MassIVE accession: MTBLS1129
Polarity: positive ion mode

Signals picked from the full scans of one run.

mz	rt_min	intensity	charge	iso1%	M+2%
304.159	0.54	9.7e3	-	-	-
517.260	0.54	8.3e3	1	26	-
172.132	0.54	8.1e3	-	-	-
259.134	0.54	7.7e3	-	-	-
210.020	0.54	6.6e3	-	-	-
416.227	0.54	6.4e3	-	-	-
368.990	0.54	5.8e3	-	-	-
459.980	0.54	5.6e3	-	-	-
373.221	0.54	5.0e3	-	-	-
474.031	0.54	4.9e3	-	-	-
347.156	0.54	4.2e3	-	-	-
315.200	0.54	4.0e3	-	-	-
484.115	0.54	3.7e3	-	-	-
331.043	0.54	3.2e3	-	-	-
390.986	0.54	3.2e3	-	-	-
346.040	0.54	1.9e4	-	-	-
362.013	0.54	1.8e4	-	-	-
196.989	0.54	1.2e4	-	-	-
258.110	0.54	7.2e3	-	-	-
174.150	0.54	6.4e3	-	-	-
303.204	0.54	4.1e3	-	-	-
568.182	0.54	3.7e3	-	-	-
421.045	0.54	3.5e3	-	-	-
403.031	0.54	3.5e3	-	-	-
237.027	0.55	2.0e4	-	-	-
203.146	0.55	1.9e4	-	-	-
364.064	0.55	1.3e4	-	-	-
427.095	0.55	7.2e3	1	19	-
193.929	0.55	4.0e3	-	-	-
223.008	0.55	3.9e3	-	-	-
331.208	0.55	3.5e3	-	-	-
110.011	0.55	1.9e4	-	-	-
159.014	0.55	1.9e4	-	-	-
226.961	0.55	1.9e4	-	-	-
201.007	0.55	1.8e4	-	-	-
170.013	0.55	1.8e4	1	6	-
152.002	0.55	1.7e4	1	5	-
110.974	0.55	1.2e4	-	-	-
136.024	0.55	1.0e4	-	-	-
309.048	0.55	1.0e4	-	-	-
119.018	0.55	8.0e3	-	-	-
405.201	0.55	7.4e3	-	-	-
154.034	0.55	4.9e3	-	-	-
166.086	0.55	4.0e3	-	-	-
244.971	0.55	3.5e3	-	-	-
113.964	0.56	1.9e4	1	7	4
236.073	0.56	8.0e3	-	-	-
290.135	0.56	7.5e3	-	-	-
646.035	0.56	7.0e3	-	-	-
139.018	0.56	6.7e3	-	-	-
297.014	0.56	6.7e3	-	-	-
252.988	0.56	5.7e3	-	-	-
260.043	0.56	3.9e3	-	-	-
264.035	0.56	3.5e3	-	-	-
441.109	0.56	1.9e4	-	-	-
271.687	0.56	1.4e4	-	-	-
204.380	0.56	1.2e4	-	-	-
145.050	0.56	1.1e4	-	-	-
144.101	0.56	4.5e3	-	-	-
393.001	0.56	4.1e3	-	-	-
315.019	0.56	3.2e3	-	-	-
134.117	0.57	1.4e4	-	-	-
346.997	0.57	9.9e3	-	-	-
542.367	0.57	9.5e3	1	25	-
302.969	0.57	6.6e3	-	-	-
277.032	0.57	4.1e3	-	-	-
96.045	0.57	1.3e4	-	-	-
285.981	0.57	7.4e3	-	-	-
80.049	0.57	3.8e3	-	-	-
337.055	0.58	7.2e3	-	-	-
87.026	0.58	3.7e3	-	-	-
249.046	0.59	4.3e3	-	-	-
340.013	0.59	3.8e3	-	-	-
439.010	0.59	3.4e3	-	-	-
256.990	0.59	3.6e3	-	-	-
482.074	0.59	3.6e3	-	-	-
322.047	0.59	3.3e3	-	-	-
374.025	0.60	2.5e4	-	-	-
300.008	0.60	1.4e4	-	-	-
120.020	0.60	1.2e4	1	6	-
224.039	0.60	1.1e4	2	24	-
401.063	0.60	1.0e4	-	-	-
239.006	0.60	6.3e3	-	-	-
108.514	0.60	5.3e3	-	-	-
393.020	0.60	5.2e3	-	-	-
317.538	0.60	4.9e3	-	-	-
436.048	0.60	4.5e3	1	23	-
249.049	0.60	4.1e3	-	-	-
283.034	0.60	3.4e3	-	-	-
205.021	0.60	2.5e4	1	22	14
156.020	0.60	1.4e4	2	17	-
295.061	0.60	1.3e4	-	-	-
236.970	0.60	1.0e4	-	-	-
288.027	0.60	8.2e3	-	-	-
327.003	0.60	7.5e3	1	21	-
138.668	0.60	7.1e3	-	-	-
291.999	0.60	7.1e3	-	-	-
94.040	0.60	6.2e3	-	-	-
216.017	0.60	5.1e3	-	-	-
208.977	0.60	4.0e3	-	-	-
165.025	0.60	3.7e3	-	-	-
329.038	0.60	3.7e3	-	-	-
360.014	0.60	3.6e3	2	29	-
316.012	0.60	3.5e3	-	-	-
237.989	0.61	1.4e4	-	-	-
481.017	0.61	1.1e4	-	-	-
117.519	0.61	9.4e3	-	-	-
234.134	0.61	6.5e3	-	-	-
483.047	0.61	6.0e3	1	37	-
126.524	0.61	3.4e3	-	-	-
597.002	0.61	5.5e3	1	21	-
332.074	0.61	5.1e3	-	-	-
687.024	0.62	5.6e3	1	23	-
348.140	0.62	4.0e3	-	-	-
362.993	0.62	7.8e3	-	-	-
347.023	0.63	1.9e4	-	-	-
453.022	0.63	4.8e3	-	-	-
166.072	0.63	4.7e3	-	-	-
390.985	0.63	4.6e3	-	-	-
202.512	0.63	3.7e3	-	-	-
404.016	0.63	1.5e4	-	-	-
422.026	0.63	1.4e4	1	14	-
213.015	0.63	1.2e4	-	-	-
229.155	0.64	2.2e4	1	10	-
258.943	0.64	4.7e3	-	-	-
460.965	0.64	4.4e3	-	-	-
156.041	0.65	3.4e3	-	-	-
290.019	0.65	3.3e3	-	-	-
218.980	0.65	3.2e3	-	-	-
236.070	0.65	7.3e3	-	-	-
150.077	0.66	2.2e4	-	-	-
428.287	0.67	4.6e3	1	26	-
568.185	0.67	3.2e3	-	-	-
386.021	0.67	3.6e3	-	-	-
445.051	0.67	3.5e3	-	-	-
370.051	0.68	9.5e3	-	-	-
202.517	0.68	5.9e3	-	-	-
125.517	0.68	5.6e3	-	-	-
281.020	0.68	3.9e3	-	-	-
338.045	0.68	3.7e3	-	-	-
445.056	0.68	3.6e3	-	-	-
252.965	0.68	3.4e3	-	-	-
269.529	0.68	2.3e4	2	21	-
343.021	0.68	1.5e4	1	13	-
288.962	0.68	1.1e4	-	-	-
250.025	0.68	1.1e4	-	-	-
172.015	0.68	9.3e3	2	18	-
320.030	0.68	9.2e3	-	-	-
255.003	0.68	8.2e3	-	-	-
296.030	0.68	7.8e3	-	-	-
158.154	0.68	7.4e3	1	13	-
221.014	0.68	7.1e3	-	-	-
181.020	0.68	5.6e3	2	19	-
538.049	0.68	5.6e3	1	15	-
258.035	0.68	4.4e3	-	-	-
470.999	0.68	4.0e3	-	-	-
278.536	0.68	3.8e3	-	-	-
167.996	0.68	3.3e3	-	-	-
455.951	0.68	3.3e3	-	-	-
268.036	0.68	3.2e3	-	-	-
273.041	0.69	9.0e3	-	-	-
232.013	0.69	8.7e3	-	-	-
515.024	0.69	7.8e3	-	-	-
278.020	0.69	6.3e3	-	-	-
366.034	0.69	5.2e3	-	-	-
510.009	0.69	5.1e3	-	-	-
257.063	0.69	4.7e3	-	-	-
361.030	0.69	4.7e3	-	-	-
262.040	0.69	3.7e3	-	-	-
84.044	0.69	3.5e3	-	-	-
372.220	0.69	3.3e3	1	32	-
389.028	0.69	3.3e3	1	36	-
328.082	0.70	4.2e3	-	-	-
227.066	0.73	1.6e4	1	9	-
169.044	0.74	3.3e3	-	-	-
112.978	0.74	3.2e3	-	-	-
128.951	0.75	1.4e4	-	-	-
258.943	0.75	3.3e3	-	-	-
169.048	0.75	3.2e3	-	-	-
167.012	0.76	4.4e3	-	-	-
203.034	0.77	1.2e4	-	-	-
255.942	0.77	4.4e3	-	-	-
257.979	0.78	5.0e3	-	-	-
220.023	0.78	6.1e3	-	-	-
108.536	0.78	4.1e3	-	-	-
290.945	0.78	4.0e3	-	-	-
258.946	0.78	3.4e3	-	-	-
88.024	0.78	3.2e3	-	-	-
273.955	0.79	1.1e4	-	-	-
402.011	0.79	8.3e3	-	-	-
79.018	0.80	8.4e3	-	-	-
231.029	0.80	3.8e3	-	-	-
206.048	0.81	1.0e4	-	-	-
236.073	0.81	9.2e3	-	-	-
118.122	0.81	5.4e3	-	-	-
291.988	0.81	4.1e3	-	-	-
258.133	0.81	3.8e3	-	-	-
386.045	0.81	7.5e3	1	22	-
309.998	0.81	5.8e3	-	-	-
218.151	0.81	4.2e3	-	-	-
278.573	0.81	3.4e3	-	-	-
364.064	0.82	2.5e4	1	11	-
332.010	0.82	3.8e3	-	-	-
380.996	0.83	1.4e4	1	9	-
323.546	0.83	1.0e4	2	25	-
181.025	0.83	9.8e3	-	-	-
196.988	0.83	8.3e3	-	-	-
495.029	0.83	7.4e3	-	-	-
464.553	0.83	7.3e3	2	36	-
412.980	0.83	7.2e3	1	20	-
135.030	0.83	6.7e3	-	-	-
213.510	0.83	4.3e3	-	-	-
399.004	0.83	4.1e3	-	-	-
456.564	0.83	3.3e3	1	28	-
312.540	0.83	3.2e3	-	-	-
203.007	0.83	1.6e4	-	-	-
347.037	0.83	1.3e4	-	-	-
346.019	0.83	1.3e4	-	-	-
210.018	0.83	9.4e3	-	-	-
386.084	0.83	9.4e3	2	38	-
388.064	0.83	8.9e3	-	-	-
192.007	0.83	8.9e3	-	-	-
180.540	0.83	8.3e3	-	-	-
590.088	0.83	7.6e3	1	24	-
495.036	0.83	7.2e3	-	-	-
464.549	0.83	6.2e3	2	42	-
297.106	0.83	4.7e3	-	-	-
261.057	0.84	2.3e4	-	-	-
405.058	0.84	2.3e4	2	29	-
573.098	0.84	1.8e4	1	22	6
162.530	0.84	1.6e4	-	-	-
625.061	0.84	8.0e3	1	24	-
445.579	0.84	5.7e3	2	42	-
397.070	0.84	4.9e3	2	54	-
395.049	0.84	4.6e3	-	-	-
345.000	0.84	4.3e3	-	-	-
306.029	0.84	3.7e3	-	-	-
133.050	0.84	3.6e3	-	-	-
258.130	0.84	3.5e3	-	-	-
251.084	0.84	9.5e3	-	-	-
771.164	0.84	5.2e3	1	33	-
213.123	0.84	4.3e3	-	-	-
543.063	0.84	3.7e3	-	-	-
527.092	0.85	7.8e3	1	21	-
373.560	0.85	6.7e3	2	37	-
646.079	0.85	6.3e3	-	-	-
771.158	0.85	5.1e3	1	33	-
317.218	0.85	4.2e3	-	-	-
511.112	0.85	4.0e3	1	29	-
708.166	0.85	9.0e3	1	22	-
280.092	0.85	4.4e3	-	-	-
548.050	0.85	3.4e3	-	-	-
480.068	0.85	3.3e3	-	-	-
746.107	0.86	7.4e3	1	27	-
562.066	0.86	6.7e3	1	40	-
510.102	0.86	6.4e3	-	-	-
200.128	0.86	5.9e3	1	16	-
448.120	0.86	5.5e3	1	39	29
483.073	0.86	5.4e3	2	40	-
226.043	0.86	3.2e3	-	-	-
118.065	0.86	1.5e4	-	-	-
121.064	0.86	1.3e4	1	8	-
683.117	0.86	6.7e3	1	30	-
645.170	0.86	5.7e3	-	-	-
342.061	0.86	4.9e3	-	-	-
583.081	0.86	4.8e3	1	28	-
103.054	0.86	4.5e3	-	-	-
117.056	0.86	4.4e3	-	-	-
429.244	0.86	4.3e3	-	-	-
451.569	0.86	3.6e3	2	37	-
77.039	0.86	3.3e3	-	-	-
401.101	0.87	2.5e4	-	-	-
204.062	0.87	2.3e4	-	-	-
451.227	0.87	5.4e3	1	28	-
109.064	0.87	4.5e3	-	-	-
499.069	0.87	3.6e3	-	-	-
283.024	0.87	1.3e4	-	-	-
317.999	0.87	1.0e4	1	14	-
250.054	0.87	6.0e3	-	-	-
424.100	0.87	5.3e3	-	-	-
542.366	0.87	4.7e3	1	30	-
282.006	0.87	3.5e3	-	-	-
485.053	0.87	3.3e3	-	-	-
620.120	0.87	3.2e3	-	-	-
241.156	0.88	7.8e3	1	15	-
349.985	0.88	4.7e3	-	-	-
230.187	0.89	2.0e4	1	12	-
541.093	0.89	3.5e3	-	-	-
557.120	0.89	3.2e3	-	-	-
170.011	0.90	3.4e3	-	-	-
304.065	0.90	5.9e3	-	-	-
351.123	0.90	5.2e3	-	-	-
419.061	0.90	4.6e3	-	-	-
378.035	0.90	3.2e3	1	18	-
257.975	0.90	3.2e3	-	-	-
344.058	0.91	1.3e4	-	-	-
189.521	0.91	3.7e3	-	-	-
322.076	0.92	1.4e4	-	-	-
360.025	0.92	9.8e3	1	13	-
189.007	0.92	4.9e3	-	-	-
347.149	0.92	6.7e3	-	-	-
301.145	0.92	6.1e3	-	-	-
233.043	0.92	4.4e3	-	-	-
180.517	0.92	3.8e3	-	-	-
491.114	0.92	3.2e3	-	-	-
275.090	0.93	5.7e3	-	-	-
432.235	0.93	4.1e3	-	-	-
327.052	0.93	3.5e3	-	-	-
319.156	0.93	4.0e3	-	-	-
248.149	0.94	2.0e4	1	13	-
220.023	0.96	6.7e3	-	-	-
257.979	0.96	5.8e3	-	-	-
172.999	0.96	3.4e3	-	-	-
273.955	0.96	1.4e4	-	-	-
255.942	0.96	5.2e3	-	-	-
290.945	0.96	5.2e3	-	-	-
118.122	0.96	3.9e3	-	-	-
255.000	0.97	3.3e3	-	-	-
375.225	0.97	3.2e3	1	25	-
215.098	0.97	5.9e3	-	-	-
176.038	0.98	2.2e4	1	7	-
359.041	0.98	4.0e3	-	-	-
319.156	0.99	1.8e4	1	13	-
275.094	0.99	9.8e3	-	-	-
174.149	0.99	6.1e3	-	-	-
268.020	0.99	4.5e3	-	-	-
292.079	0.99	4.1e3	-	-	-
265.113	0.99	4.0e3	-	-	-
259.114	0.99	3.4e3	-	-	-
399.110	1.00	1.1e4	1	14	-
234.065	1.00	1.0e4	-	-	-
200.076	1.00	8.2e3	1	22	-
360.181	1.00	8.1e3	1	18	-
364.139	1.00	6.6e3	1	17	-
454.217	1.00	6.2e3	-	-	-
331.171	1.00	5.9e3	1	28	21
232.026	1.00	5.1e3	-	-	-
678.102	1.00	4.7e3	1	37	-
516.189	1.00	4.4e3	1	23	-
302.151	1.00	4.3e3	-	-	-
342.167	1.00	3.2e3	-	-	-
470.185	1.00	1.6e4	1	19	-
233.043	1.00	6.5e3	-	-	-
300.005	1.00	6.3e3	-	-	-
317.115	1.00	5.6e3	-	-	-
416.260	1.00	5.3e3	-	-	-
229.087	1.00	5.1e3	-	-	-
488.195	1.00	4.5e3	1	23	-
462.199	1.00	3.8e3	2	58	-
673.082	1.01	1.1e4	1	28	14
407.111	1.01	1.4e4	1	20	-
429.551	1.01	8.5e3	1	22	-
421.565	1.01	5.4e3	2	48	-
423.078	1.01	4.7e3	-	-	-
250.077	1.01	3.4e3	-	-	-
141.001	1.02	1.3e4	-	-	-
88.023	1.02	8.6e3	-	-	-
91.054	1.02	6.9e3	-	-	-
151.035	1.02	6.9e3	-	-	-
432.554	1.02	3.8e3	-	-	-
101.950	1.02	3.4e3	-	-	-
170.066	1.03	1.7e4	2	17	-
136.062	1.03	1.3e4	-	-	-
193.068	1.03	7.1e3	2	21	-
749.072	1.03	4.8e3	1	24	-
657.111	1.03	3.3e3	-	-	-
787.019	1.03	3.8e3	1	26	-
666.072	1.03	3.6e3	-	-	-
613.412	1.04	1.7e4	-	-	-
538.126	1.04	1.4e4	1	21	13
689.052	1.04	9.8e3	1	32	19
667.076	1.04	6.3e3	-	-	-
670.077	1.04	5.2e3	2	54	-
662.095	1.04	4.7e3	2	66	-
355.074	1.04	1.8e4	-	-	-
298.571	1.04	1.6e4	2	24	-
275.566	1.04	1.1e4	-	-	-
409.086	1.04	6.9e3	-	-	-
307.400	1.04	6.6e3	-	-	-
217.707	1.04	5.5e3	-	-	-
300.009	1.04	4.9e3	-	-	-
651.605	1.04	4.5e3	1	29	-
242.562	1.04	4.3e3	-	-	-
643.117	1.04	3.3e3	2	64	-
318.068	1.05	2.0e4	2	38	-
337.041	1.05	2.0e4	2	38	-
130.050	1.05	1.8e4	-	-	-
275.569	1.05	1.2e4	-	-	-
353.017	1.05	8.7e3	2	27	-
269.569	1.05	6.2e3	-	-	-
394.015	1.05	4.4e3	2	33	-
328.052	1.05	4.3e3	2	32	-
319.067	1.05	7.4e3	2	27	-
338.042	1.05	6.5e3	2	31	-
269.566	1.05	5.2e3	-	-	-
412.987	1.05	4.6e3	-	-	-
379.015	1.05	3.4e3	2	29	-
347.027	1.05	3.2e3	-	-	-
334.043	1.06	9.0e3	2	30	-
364.002	1.06	3.4e3	2	31	-
